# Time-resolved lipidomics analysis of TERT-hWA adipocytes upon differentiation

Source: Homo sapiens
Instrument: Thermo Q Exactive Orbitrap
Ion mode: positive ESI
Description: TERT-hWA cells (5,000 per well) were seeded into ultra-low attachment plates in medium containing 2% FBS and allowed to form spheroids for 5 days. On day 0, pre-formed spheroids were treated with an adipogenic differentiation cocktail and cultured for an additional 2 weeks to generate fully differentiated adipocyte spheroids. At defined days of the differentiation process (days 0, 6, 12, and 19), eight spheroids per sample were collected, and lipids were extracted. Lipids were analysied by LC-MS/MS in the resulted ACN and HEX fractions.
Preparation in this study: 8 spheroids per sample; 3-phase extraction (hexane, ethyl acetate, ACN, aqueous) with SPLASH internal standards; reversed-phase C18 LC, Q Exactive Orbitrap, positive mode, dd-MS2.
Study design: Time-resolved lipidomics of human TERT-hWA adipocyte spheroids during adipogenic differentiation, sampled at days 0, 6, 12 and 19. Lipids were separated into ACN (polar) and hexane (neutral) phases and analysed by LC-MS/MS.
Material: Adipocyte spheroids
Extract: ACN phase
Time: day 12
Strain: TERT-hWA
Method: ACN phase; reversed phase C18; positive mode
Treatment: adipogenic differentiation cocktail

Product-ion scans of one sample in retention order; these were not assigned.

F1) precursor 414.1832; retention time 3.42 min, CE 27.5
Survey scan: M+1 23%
{62.0551[31]; 80.9485[46]; 82.9456[68]; 90.9773[85]; 97.0060[100]; 97.0094[64]; 102.1284[42]; 164.9209[45]; 175.9501[31]; 220.7759[35]; 239.0068[27]; 250.2163[33]; 327.0788[99]; 369.1254[47]; 388.4770[36]}

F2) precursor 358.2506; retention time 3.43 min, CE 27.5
{62.0858[6]; 91.0548[100]; 97.0078[29]; 134.1669[6]; 149.0236[47]; 159.0207[7]; 164.9208[92]; 175.0166[10]; 175.0372[7]; 205.9140[6]; 215.0840[34]; 222.8799[50]; 232.9085[12]; 264.7891[7]; 270.0477[7]; 271.1469[8]; 275.1400[10]; 317.8834[7]}

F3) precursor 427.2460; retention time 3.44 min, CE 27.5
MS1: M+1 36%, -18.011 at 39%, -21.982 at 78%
{71.0863[3]; 80.9485[7]; 96.9224[7]; 97.0066[6]; 164.9209[46]; 167.1048[11]; 215.2334[3]; 222.8794[32]; 232.9085[20]; 290.8675[11]; 293.0592[3]; 301.1420[9]; 306.8522[12]; 315.1207[28]; 340.3644[4]; 396.9832[3]; 427.2464[100]}

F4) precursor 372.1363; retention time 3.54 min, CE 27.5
{57.0238[24]; 60.0815[36]; 90.9772[100]; 91.0580[37]; 97.0067[72]; 98.9847[79]; 106.9109[28]; 107.9674[43]; 122.0853[23]; 158.9638[25]; 174.9922[44]; 190.0138[26]; 251.0001[45]; 270.0503[24]; 306.8831[30]; 327.0779[68]; 329.8580[30]; 336.9066[24]; 355.1122[27]}

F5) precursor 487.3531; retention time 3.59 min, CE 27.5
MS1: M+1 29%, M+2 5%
{62.0609[17]; 97.0058[4]; 315.3404[10]; 346.3339[100]}

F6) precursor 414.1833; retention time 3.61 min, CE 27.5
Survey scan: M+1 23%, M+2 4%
{71.9867[27]; 80.9487[33]; 84.9807[27]; 90.9774[74]; 93.0177[30]; 97.0072[84]; 102.1284[67]; 120.0216[26]; 124.1402[33]; 164.9208[41]; 179.8638[34]; 229.1583[32]; 306.0703[28]; 327.0787[100]; 340.0302[26]; 344.1585[33]; 369.1249[45]}

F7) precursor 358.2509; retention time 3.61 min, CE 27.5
{91.0549[71]; 97.0062[14]; 97.0090[7]; 104.0784[6]; 124.0538[6]; 149.0236[35]; 164.9209[100]; 191.0706[9]; 215.0836[30]; 222.8794[60]; 232.9083[21]; 271.1462[10]; 275.1407[13]; 314.8465[6]; 341.2109[8]}

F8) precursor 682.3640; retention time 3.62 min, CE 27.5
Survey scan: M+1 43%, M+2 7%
{97.0075[16]; 216.9229[20]; 226.9519[11]; 366.0869[4]; 525.1824[27]; 581.2438[100]; 637.3069[36]}

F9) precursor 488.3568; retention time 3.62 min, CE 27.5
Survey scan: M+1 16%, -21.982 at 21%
{59.9010[10]; 78.0361[9]; 80.9486[75]; 90.9773[100]; 97.0071[69]; 107.0414[9]; 154.8152[11]; 158.9644[79]; 164.9207[13]; 216.9230[97]; 219.0658[20]; 224.8755[12]; 226.9519[78]; 294.8775[12]; 346.3343[13]; 347.3376[89]; 351.7219[10]; 361.9908[12]; 365.7506[10]; 483.7659[11]}

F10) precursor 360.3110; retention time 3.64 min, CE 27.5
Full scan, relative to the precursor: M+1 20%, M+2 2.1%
{97.0086[4]; 164.9209[11]; 224.8756[6]; 342.2149[100]}

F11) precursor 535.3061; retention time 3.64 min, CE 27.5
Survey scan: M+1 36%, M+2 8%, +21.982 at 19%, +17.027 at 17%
{57.0707[5]; 66.0751[5]; 66.0767[31]; 97.0085[7]; 377.1754[7]; 405.2433[4]; 433.2384[44]; 461.2338[5]; 517.2961[100]}

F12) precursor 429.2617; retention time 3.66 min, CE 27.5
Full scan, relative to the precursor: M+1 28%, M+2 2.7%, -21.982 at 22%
{57.0707[2]; 71.0862[2]; 80.9485[3]; 87.0447[2]; 90.9773[3]; 97.0051[4]; 97.0081[5]; 144.1510[2]; 149.8375[2]; 164.9209[17]; 166.9165[4]; 169.1201[4]; 189.0162[4]; 203.1333[2]; 224.8764[13]; 232.9081[6]; 292.8640[2]; 301.0143[2]; 301.1415[7]; 310.2818[2]; 317.1365[22]; 321.3152[2]; 326.8180[3]; 338.3433[3]; 429.2621[100]}

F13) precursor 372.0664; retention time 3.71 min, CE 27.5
{65.0685[19]; 65.9426[18]; 69.0922[18]; 82.9457[26]; 89.0969[25]; 90.9773[60]; 97.0075[59]; 98.9847[100]; 119.8972[21]; 159.0420[34]; 174.9925[66]; 180.8968[20]; 327.0772[36]; 366.9896[25]}

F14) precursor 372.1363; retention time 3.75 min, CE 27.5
{60.0516[30]; 60.0817[26]; 77.0841[27]; 80.9486[30]; 82.9458[35]; 89.0605[32]; 90.9773[83]; 97.0083[94]; 98.9847[100]; 107.9673[42]; 116.0574[27]; 174.9926[79]; 327.0788[74]}

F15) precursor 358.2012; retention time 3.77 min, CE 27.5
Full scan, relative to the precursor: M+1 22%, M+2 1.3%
{79.9667[8]; 91.0549[100]; 97.0056[11]; 97.0088[18]; 126.8297[7]; 149.0235[62]; 155.1890[7]; 164.9207[42]; 175.0041[7]; 209.0808[8]; 215.0835[32]; 222.8797[29]; 275.1403[14]; 281.1290[8]; 348.1012[8]; 350.6803[9]}

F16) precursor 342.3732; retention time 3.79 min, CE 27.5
{50.0755[1]; 80.9486[8]; 90.0920[1]; 90.9772[4]; 97.0055[1]; 97.0083[2]; 123.9236[1]; 126.9312[1]; 141.1000[1]; 147.9984[1]; 148.9356[1]; 158.9645[1]; 164.9209[1]; 259.0740[1]; 294.9684[1]; 301.1426[1]; 333.3780[1]; 342.3735[100]}

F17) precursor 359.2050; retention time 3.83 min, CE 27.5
{66.0444[17]; 66.0463[7]; 97.0079[8]; 164.9208[71]; 222.8795[36]; 232.9082[9]; 257.1540[6]; 341.2115[100]}

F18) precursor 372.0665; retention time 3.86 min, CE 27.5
{65.9006[100]; 67.9383[7]; 75.0662[8]; 82.9455[7]; 84.0482[7]; 91.0582[8]; 97.0059[22]; 97.0094[13]; 98.9848[36]; 107.9671[11]; 109.1013[8]; 131.0597[8]; 137.9469[8]; 174.9924[25]; 184.0665[9]; 327.0792[19]; 336.0896[8]}

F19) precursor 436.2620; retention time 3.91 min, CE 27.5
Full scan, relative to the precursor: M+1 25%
{57.0708[11]; 71.0863[16]; 72.0724[4]; 74.0972[8]; 89.0604[8]; 90.9771[6]; 96.9224[5]; 97.0084[17]; 126.1275[5]; 133.0861[12]; 149.0235[24]; 163.8133[4]; 164.9208[67]; 167.0342[9]; 232.9083[100]; 251.0472[82]; 300.8961[18]; 311.1050[12]; 371.2382[6]; 393.0930[6]}

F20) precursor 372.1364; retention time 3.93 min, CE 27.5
{57.9074[16]; 79.8703[18]; 82.9456[33]; 90.9773[69]; 91.0581[17]; 97.0079[100]; 98.9848[47]; 122.8874[16]; 146.8437[17]; 159.0423[20]; 174.9929[48]; 181.9102[17]; 192.1102[16]; 245.9817[16]; 251.0006[26]; 327.0803[36]}

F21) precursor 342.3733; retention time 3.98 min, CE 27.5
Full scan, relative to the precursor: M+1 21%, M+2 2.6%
{80.9485[23]; 90.9773[9]; 97.0089[3]; 110.9891[1]; 147.9981[2]; 148.9356[2]; 158.9646[2]; 164.9207[4]; 198.1929[2]; 216.9225[2]; 238.7691[2]; 286.1523[3]; 342.3735[100]}

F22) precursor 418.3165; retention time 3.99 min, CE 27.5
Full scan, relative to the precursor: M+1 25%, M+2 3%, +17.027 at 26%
{90.9773[25]; 97.0064[100]; 151.1536[14]; 164.9205[79]; 222.8791[31]; 224.8762[41]; 313.0869[16]; 395.8198[16]}

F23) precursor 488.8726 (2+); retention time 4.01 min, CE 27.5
{80.9485[60]; 85.7235[4]; 89.0603[4]; 90.9772[52]; 95.9243[4]; 97.0071[15]; 102.1282[62]; 103.1317[5]; 110.8156[4]; 111.0709[5]; 112.1317[4]; 133.0860[5]; 135.9585[4]; 140.0556[5]; 147.7650[4]; 158.9643[64]; 164.9211[4]; 198.9569[6]; 201.2980[4]; 216.9230[99]; 226.9516[100]; 294.8795[7]; 306.0648[5]; 315.0218[4]; 327.2068[4]; 352.8379[5]; 586.6365[6]; 633.5028[4]; 757.6735[5]; 977.9902[5]}

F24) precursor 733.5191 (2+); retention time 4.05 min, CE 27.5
{111.1174[4]; 113.0600[5]; 117.0914[13]; 124.0810[5]; 131.0706[8]; 133.0862[100]; 134.0893[6]; 155.0992[5]; 161.1174[4]; 177.1125[37]; 184.0734[5]; 199.1255[4]; 221.1385[8]; 283.1755[5]; 313.3105[4]}

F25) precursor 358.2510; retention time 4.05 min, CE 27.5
{52.0728[8]; 54.9467[7]; 56.0056[8]; 57.0707[9]; 65.8986[77]; 65.9006[38]; 91.0548[100]; 91.0928[7]; 97.0082[32]; 122.0076[11]; 149.0237[48]; 159.0212[13]; 164.9209[97]; 182.8775[9]; 191.0709[11]; 208.2036[10]; 209.0811[13]; 215.0833[53]; 222.8794[53]; 232.9084[22]; 275.1411[19]; 290.9867[9]; 291.8141[9]; 300.3093[10]}

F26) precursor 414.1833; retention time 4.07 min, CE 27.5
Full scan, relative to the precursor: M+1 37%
{90.9774[83]; 94.0311[37]; 97.0066[90]; 102.1283[61]; 164.9211[34]; 201.9823[28]; 229.8100[37]; 265.7180[32]; 327.0782[100]; 337.8580[32]; 369.1256[57]; 369.2332[35]; 375.7281[32]}

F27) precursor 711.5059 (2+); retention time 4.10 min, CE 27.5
{102.0680[4]; 117.0914[13]; 124.0810[5]; 131.0706[10]; 133.0862[100]; 149.1175[6]; 155.0994[7]; 164.9208[4]; 177.1125[42]; 199.1255[8]; 221.1387[11]}

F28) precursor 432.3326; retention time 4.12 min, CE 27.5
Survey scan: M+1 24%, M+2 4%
{65.8916[100]; 65.8936[18]; 80.9486[10]; 81.8735[8]; 90.9773[54]; 97.0063[33]; 145.0116[8]; 158.9644[22]; 164.9208[19]; 179.0154[9]; 196.9473[9]; 215.1853[8]; 288.6933[8]; 306.8521[36]; 311.3184[8]}

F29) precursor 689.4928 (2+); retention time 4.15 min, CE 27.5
{97.0066[5]; 97.1018[6]; 102.0681[5]; 111.1173[4]; 117.0915[16]; 124.0809[6]; 131.0706[7]; 133.0862[100]; 149.1175[5]; 155.0993[9]; 175.0970[8]; 177.1125[43]; 199.1255[7]; 221.1387[11]; 283.1758[4]}

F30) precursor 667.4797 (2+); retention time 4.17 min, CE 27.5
{97.0080[7]; 97.1018[5]; 102.0681[6]; 117.0914[16]; 124.0811[9]; 131.0707[10]; 133.0863[100]; 149.1176[12]; 155.0992[4]; 175.0968[5]; 177.1125[44]; 199.1256[10]; 221.1387[11]; 283.1757[4]}

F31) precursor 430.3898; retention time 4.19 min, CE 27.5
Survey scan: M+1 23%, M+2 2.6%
{90.9773[30]; 158.9644[38]; 226.9518[22]; 311.2948[100]; 430.3900[16]}

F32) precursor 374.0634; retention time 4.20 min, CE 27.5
{57.0707[16]; 77.9743[7]; 90.9772[8]; 97.0073[24]; 98.9848[29]; 111.8528[7]; 121.0287[23]; 159.0424[10]; 174.9922[8]; 177.0914[34]; 213.1854[10]; 245.1176[100]; 246.9305[7]; 300.1675[15]; 301.1804[91]; 322.0986[7]; 338.4125[9]; 361.2376[12]}

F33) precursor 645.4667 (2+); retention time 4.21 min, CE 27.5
{89.0603[91]; 97.0067[5]; 97.1017[6]; 102.0681[6]; 111.1173[4]; 117.0914[13]; 124.0810[6]; 131.0704[7]; 133.0862[100]; 134.0898[4]; 146.0940[5]; 149.1175[15]; 175.0968[7]; 177.1125[43]; 199.1259[7]; 221.1386[10]}

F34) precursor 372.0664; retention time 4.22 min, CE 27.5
{60.0815[9]; 66.0267[100]; 82.9455[11]; 90.9773[29]; 96.9109[8]; 97.0078[36]; 98.9847[33]; 165.1004[8]; 174.9926[20]; 203.8726[9]; 251.0007[12]; 305.0075[8]; 327.0777[27]; 346.0337[9]}

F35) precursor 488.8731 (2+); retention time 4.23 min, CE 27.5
{80.9485[44]; 90.9772[39]; 97.0071[16]; 158.9643[47]; 216.9230[99]; 226.9518[100]; 294.8794[5]; 352.8390[7]; 362.8640[5]; 533.7261[4]; 960.4401[5]}

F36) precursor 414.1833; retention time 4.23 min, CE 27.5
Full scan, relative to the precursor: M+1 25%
{66.0484[100]; 66.0504[23]; 87.9939[12]; 88.1130[12]; 90.9774[26]; 97.0065[45]; 102.1283[24]; 104.0640[10]; 122.8951[12]; 124.0519[10]; 125.9442[11]; 164.9209[23]; 190.1619[11]; 211.1688[13]; 220.9346[17]; 256.0897[11]; 256.8240[10]; 274.7571[10]; 327.0790[52]; 390.9807[11]; 410.1134[11]}

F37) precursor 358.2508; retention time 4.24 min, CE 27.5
{63.9819[7]; 90.9778[6]; 91.0549[97]; 94.0277[6]; 97.0079[15]; 103.1077[6]; 149.0236[50]; 155.1306[6]; 164.9207[100]; 167.2126[6]; 180.1892[7]; 180.8124[7]; 186.1026[7]; 190.1222[7]; 191.0704[11]; 196.2352[8]; 209.0817[7]; 212.9993[8]; 215.0837[45]; 222.8793[46]; 232.9081[20]; 275.1413[14]; 289.9297[8]; 293.0003[8]; 319.9073[8]}

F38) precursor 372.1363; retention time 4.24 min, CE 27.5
{82.9455[51]; 90.9773[79]; 97.0084[68]; 98.9847[88]; 107.9674[41]; 110.0415[22]; 136.0163[24]; 141.1262[22]; 174.9925[76]; 212.9874[24]; 213.8513[32]; 250.9998[40]; 281.7145[26]; 327.0784[100]}

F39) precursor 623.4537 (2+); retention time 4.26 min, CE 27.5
{87.0447[18]; 89.0603[100]; 97.0070[5]; 97.1017[6]; 102.0681[9]; 111.1173[6]; 117.0914[12]; 124.0811[7]; 131.0706[7]; 133.0862[97]; 146.0941[4]; 149.1176[14]; 155.0993[7]; 177.1125[45]; 199.1257[5]; 221.1387[11]}

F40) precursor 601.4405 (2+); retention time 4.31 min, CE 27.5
{85.1018[17]; 87.0447[17]; 89.0603[96]; 97.1017[5]; 102.0680[5]; 107.0708[5]; 117.0915[10]; 124.0809[6]; 131.0707[7]; 133.0862[100]; 149.1175[12]; 177.1125[38]; 199.1254[7]; 221.1387[11]}
